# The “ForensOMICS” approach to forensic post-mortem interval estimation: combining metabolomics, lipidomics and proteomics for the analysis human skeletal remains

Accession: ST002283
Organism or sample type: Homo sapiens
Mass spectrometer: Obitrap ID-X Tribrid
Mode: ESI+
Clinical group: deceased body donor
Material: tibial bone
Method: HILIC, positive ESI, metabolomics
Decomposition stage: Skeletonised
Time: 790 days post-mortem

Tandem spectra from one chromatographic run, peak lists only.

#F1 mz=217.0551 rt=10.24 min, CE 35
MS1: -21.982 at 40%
80.947 44
94.868 22
111.043 36
155.069 31
182.937 20
193.902 22
203.881 23
217.055 100

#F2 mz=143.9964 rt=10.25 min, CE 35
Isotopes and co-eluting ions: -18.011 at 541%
52.997 42
84.959 58
98.096 100
102.055 39
116.971 55
118.133 48

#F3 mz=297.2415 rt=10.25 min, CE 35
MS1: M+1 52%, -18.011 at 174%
61.292 46
75.594 42
84.326 41
93.805 41
95.085 41
104.675 43
120.856 44
144.508 44
147.330 51
147.338 54
147.357 80
147.368 100
147.377 70
158.448 45
173.457 98
173.464 50
174.442 42
230.353 49
269.129 48

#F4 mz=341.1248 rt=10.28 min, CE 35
76.993 17
131.990 17
144.038 19
201.019 21
273.082 21
277.126 100
285.051 20
302.692 18
310.839 19
341.124 38

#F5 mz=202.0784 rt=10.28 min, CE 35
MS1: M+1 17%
71.100 3
78.066 3
202.077 100

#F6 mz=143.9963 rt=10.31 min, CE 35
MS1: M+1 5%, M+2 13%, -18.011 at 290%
53.041 46
57.934 48
71.038 44
98.096 100
137.112 46

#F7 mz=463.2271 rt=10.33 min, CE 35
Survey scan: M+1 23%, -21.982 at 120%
70.001 5
76.981 6
99.040 5
174.867 5
204.906 6
215.259 5
248.880 5
310.269 6
382.892 7
463.227 100

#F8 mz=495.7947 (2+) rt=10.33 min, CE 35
104.184 19
109.594 20
120.258 20
131.916 19
132.576 20
140.621 20
148.828 20
173.460 100
191.941 24
219.701 25
227.463 23
310.351 27
417.258 28
427.155 28
431.199 46
432.208 29
495.795 32
639.556 30
656.929 26
675.335 32
713.312 28
840.737 33

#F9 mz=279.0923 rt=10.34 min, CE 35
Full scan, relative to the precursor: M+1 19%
60.953 42
130.887 44
169.042 41
194.089 100

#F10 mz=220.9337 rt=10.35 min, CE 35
53.161 24
54.468 23
55.599 27
56.282 29
58.816 24
67.525 27
79.624 32
85.733 27
90.976 70
99.764 27
99.810 26
118.321 27
136.565 27
173.455 65
173.464 100
201.489 28

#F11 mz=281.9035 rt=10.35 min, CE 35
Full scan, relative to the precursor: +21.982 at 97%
59.084 34
90.976 100
106.085 34
115.957 29
134.095 35
142.998 33
201.095 33
248.052 32
265.898 30

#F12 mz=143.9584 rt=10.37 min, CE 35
57.935 61
58.009 36
68.038 43
82.078 38
84.959 62
98.096 58
116.971 100

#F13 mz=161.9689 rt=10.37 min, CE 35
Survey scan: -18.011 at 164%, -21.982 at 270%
60.806 40
61.554 39
69.360 42
71.463 42
85.425 45
90.654 49
93.432 43
109.386 41
113.404 44
120.961 42
123.374 43
126.875 40
147.345 64
147.355 95
147.364 100
147.374 79
151.422 43
151.533 43

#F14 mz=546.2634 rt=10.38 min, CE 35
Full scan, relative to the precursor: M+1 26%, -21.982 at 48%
224.238 4
270.304 5
271.059 5
386.803 4
394.423 4
447.196 13
449.874 4
546.263 100

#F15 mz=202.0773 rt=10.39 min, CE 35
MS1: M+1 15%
62.057 3
62.936 3
63.023 3
86.110 4
87.070 4
110.125 3
131.012 4
156.020 3
161.189 4
202.077 100

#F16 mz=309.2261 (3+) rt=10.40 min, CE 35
97.988 28
101.638 30
103.010 32
108.001 33
110.394 31
116.620 32
130.166 43
132.869 38
147.340 68
147.350 82
147.360 100
147.369 73
163.080 44
167.739 43
173.458 86
192.490 52
277.340 53
472.333 56
508.023 57
593.713 57
758.330 58
890.297 60

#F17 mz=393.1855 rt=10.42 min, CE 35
155.160 20
208.008 17
292.835 27
393.184 100

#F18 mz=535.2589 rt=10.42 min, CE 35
72.412 16
80.181 15
100.736 15
101.563 14
147.345 29
147.355 35
147.365 29
147.375 20
147.383 20
147.392 14
173.461 31
252.430 17
339.439 14
471.796 19
535.258 100

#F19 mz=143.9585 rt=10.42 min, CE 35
52.926 23
57.934 45
86.993 23
98.096 46
98.107 24
116.971 100
137.039 31

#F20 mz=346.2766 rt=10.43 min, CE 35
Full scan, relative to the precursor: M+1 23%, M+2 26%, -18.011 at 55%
75.026 64
90.079 21
93.036 99
117.073 36
126.934 23
164.992 21
176.204 20
207.952 22
212.047 25
273.984 22
304.229 100
339.876 23

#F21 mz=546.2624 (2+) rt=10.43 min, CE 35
109.571 4
117.787 4
139.998 4
141.075 4
150.587 5
152.936 4
155.649 4
167.105 4
173.460 11
176.876 5
189.980 5
200.909 5
203.079 5
206.337 5
267.983 5
271.432 5
428.793 5
447.194 8
546.263 100

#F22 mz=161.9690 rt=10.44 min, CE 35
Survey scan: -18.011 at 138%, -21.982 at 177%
59.813 48
64.284 48
75.222 51
75.861 49
78.474 43
94.913 49
137.538 53
141.226 51
147.341 69
147.351 83
147.359 100
147.368 58
147.377 57

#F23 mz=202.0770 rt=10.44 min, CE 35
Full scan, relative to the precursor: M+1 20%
102.091 4
157.990 3
161.934 3
167.072 3
202.077 100

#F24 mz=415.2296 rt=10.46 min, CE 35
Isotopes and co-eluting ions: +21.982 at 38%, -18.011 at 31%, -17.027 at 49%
84.080 40
91.914 33
123.988 38
129.102 88
171.917 37
199.071 35
264.810 34
415.231 100

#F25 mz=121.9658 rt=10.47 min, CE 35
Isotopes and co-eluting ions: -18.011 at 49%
57.081 92
65.003 80
66.058 83
93.057 100

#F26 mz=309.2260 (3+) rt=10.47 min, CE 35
97.992 13
101.360 13
104.315 15
104.923 15
113.230 15
122.555 19
127.610 19
149.211 23
150.871 19
161.260 23
163.225 20
173.458 100
216.661 24
221.918 24
257.876 37
298.972 23
304.344 24
468.304 24
495.558 29
648.943 26
658.025 28
700.499 27

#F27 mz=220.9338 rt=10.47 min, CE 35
58.365 22
61.992 23
82.667 26
83.548 23
88.243 23
90.976 100
99.906 24
155.446 24
173.457 51
173.465 43

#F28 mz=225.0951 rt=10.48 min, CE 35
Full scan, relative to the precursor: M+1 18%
56.604 16
57.836 20
63.331 17
91.174 19
105.999 19
114.638 20
117.752 18
152.489 17
173.462 100
186.348 18
219.732 19
225.095 55

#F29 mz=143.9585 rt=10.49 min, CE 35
53.985 55
79.188 60
94.157 54
109.276 66
112.526 64
116.971 100
120.195 65

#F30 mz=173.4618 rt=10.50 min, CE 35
70.615 47
72.281 43
82.881 45
97.510 46
126.286 57
147.341 77
147.351 91
147.360 100
147.369 58
147.378 48
147.387 48
173.463 75

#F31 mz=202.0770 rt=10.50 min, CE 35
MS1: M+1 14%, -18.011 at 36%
135.152 3
145.810 5
157.811 4
165.937 4
202.077 100

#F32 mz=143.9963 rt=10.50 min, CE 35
57.935 42
116.971 100
117.979 43

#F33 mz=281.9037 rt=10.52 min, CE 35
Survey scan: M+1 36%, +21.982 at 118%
90.976 100
96.121 41
125.867 37
182.236 39

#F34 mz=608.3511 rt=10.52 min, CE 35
86.949 28
89.059 100
133.085 90
141.131 32
340.836 32
550.909 31
591.357 48

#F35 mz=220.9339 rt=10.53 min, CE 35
63.017 35
90.976 100
123.025 37
123.856 44

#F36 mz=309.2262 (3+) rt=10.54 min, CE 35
135.206 38
139.479 41
143.976 37
147.345 61
147.355 83
147.364 76
147.374 53
147.383 64
152.045 47
171.319 39
173.457 57
173.464 51
209.787 54
211.702 45
225.522 46
245.189 52
254.467 50
257.875 100
278.685 42
285.871 49
499.867 46
905.963 53

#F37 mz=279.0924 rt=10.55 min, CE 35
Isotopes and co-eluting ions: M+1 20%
56.614 38
67.583 43
75.576 48
80.374 39
117.124 52
166.104 39
172.464 48
173.458 100
195.040 48

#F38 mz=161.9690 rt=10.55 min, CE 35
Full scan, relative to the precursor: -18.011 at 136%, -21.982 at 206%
56.902 38
62.313 37
63.183 42
65.190 42
67.482 38
72.750 40
75.623 43
78.673 41
100.001 39
100.254 38
114.413 38
121.690 39
147.342 74
147.352 76
147.361 100
147.370 77
147.379 48
152.482 40

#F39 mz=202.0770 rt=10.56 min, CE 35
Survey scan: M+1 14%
55.638 4
57.331 3
58.693 3
64.255 3
64.793 3
93.775 4
123.716 3
125.116 3
140.803 3
167.002 3
173.462 10
202.077 100

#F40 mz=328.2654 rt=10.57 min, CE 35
75.026 42
82.012 20
89.059 36
93.036 58
98.984 100
217.840 22
224.954 22
240.201 19
274.792 24
283.174 29

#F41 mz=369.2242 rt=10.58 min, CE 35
70.065 100
72.080 45
83.988 27
105.011 28

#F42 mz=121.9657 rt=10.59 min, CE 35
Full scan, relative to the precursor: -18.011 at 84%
56.927 77
81.002 64
83.075 72
86.050 71
93.057 100
105.991 78
107.065 66
108.049 68

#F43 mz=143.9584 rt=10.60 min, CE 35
98.096 100
98.993 68
116.971 71
132.005 54

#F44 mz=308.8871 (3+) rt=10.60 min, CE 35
106.408 13
107.318 12
111.665 13
117.091 13
128.861 16
130.312 17
142.930 13
145.014 14
145.778 16
153.069 14
154.035 15
154.077 18
163.578 17
173.459 100
179.618 18
218.937 15
257.876 28
267.549 16
282.148 16
552.040 20
772.412 18
814.937 20

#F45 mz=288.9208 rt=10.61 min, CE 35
57.070 37
90.976 100
171.137 42
220.933 29

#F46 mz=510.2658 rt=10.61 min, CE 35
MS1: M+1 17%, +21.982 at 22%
70.065 37
97.901 16
127.086 54
143.100 17
156.148 20
171.075 19
185.127 21
209.829 20
226.963 19
268.128 17
369.198 16
405.809 18
493.241 26
510.267 100

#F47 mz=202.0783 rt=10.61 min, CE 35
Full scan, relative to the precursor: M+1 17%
53.518 3
58.890 4
66.115 3
68.281 4
69.861 3
74.660 4
87.325 4
92.388 3
94.157 3
173.456 10
173.465 9
178.764 4
186.344 4
202.077 100

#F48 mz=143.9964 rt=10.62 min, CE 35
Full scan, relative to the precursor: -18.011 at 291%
50.478 36
52.478 34
54.547 34
56.856 36
57.934 45
116.971 100

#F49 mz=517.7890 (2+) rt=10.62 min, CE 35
110.070 24
112.905 20
114.993 21
126.224 23
128.476 25
129.528 28
136.954 25
159.162 31
169.133 33
171.695 27
172.563 32
173.456 85
173.465 72
177.862 30
190.338 36
230.296 31
288.555 38
323.806 34
407.172 37
517.788 100
838.446 95

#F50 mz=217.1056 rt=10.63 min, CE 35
54.937 43
55.044 45
55.054 71
67.031 46
79.036 47
111.043 59
149.026 45
217.104 100

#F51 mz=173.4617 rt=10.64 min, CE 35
101.864 24
105.217 25
108.218 27
119.772 23
135.274 27
149.697 25
152.674 24
164.541 25
173.465 100

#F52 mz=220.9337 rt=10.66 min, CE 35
62.964 16
75.972 17
90.976 100
109.114 18
110.027 19
160.171 19
172.890 17
176.060 16
215.009 20

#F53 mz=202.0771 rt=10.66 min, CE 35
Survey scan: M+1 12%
67.959 3
202.077 100

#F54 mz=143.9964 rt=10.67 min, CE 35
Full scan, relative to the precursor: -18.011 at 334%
100.097 45
106.025 48
111.002 46
116.971 100

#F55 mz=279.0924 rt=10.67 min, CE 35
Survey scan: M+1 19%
60.285 17
60.341 18
63.725 18
67.957 19
75.507 20
77.899 18
97.199 19
147.593 20
148.140 19
152.702 18
166.437 17
173.455 42
173.464 100
219.294 21

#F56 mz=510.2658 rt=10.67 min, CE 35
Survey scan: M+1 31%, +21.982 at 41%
70.065 42
77.888 16
98.921 18
127.086 55
127.908 17
155.081 21
171.076 22
186.122 23
285.977 19
510.266 100

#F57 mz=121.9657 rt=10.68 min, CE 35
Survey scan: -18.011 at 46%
62.089 84
90.108 82
93.056 76
114.848 100

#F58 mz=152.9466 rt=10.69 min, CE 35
53.769 55
58.829 47
69.038 52
69.301 43
81.896 40
91.491 44
105.032 49
119.397 52
119.595 41
143.459 48
147.339 47
147.348 64
147.356 100
147.365 93
147.374 83
148.206 42

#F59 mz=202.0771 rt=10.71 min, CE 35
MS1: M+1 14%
70.065 6
73.074 4
109.022 4
169.986 5
202.077 100

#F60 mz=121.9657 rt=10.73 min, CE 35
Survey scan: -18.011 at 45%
77.939 68
80.049 100

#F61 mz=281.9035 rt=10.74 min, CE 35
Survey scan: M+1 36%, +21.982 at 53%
56.370 33
56.514 32
67.239 33
70.741 35
90.760 35
90.976 53
109.352 33
133.232 39
159.471 35
173.459 100
176.474 29
179.295 34
258.952 37

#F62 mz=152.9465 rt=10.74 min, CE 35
87.868 100
94.900 98
97.110 88
106.107 96

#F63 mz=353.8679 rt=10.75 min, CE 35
70.065 100
83.984 42
103.075 76
148.824 51
201.785 45
229.273 45
258.893 56
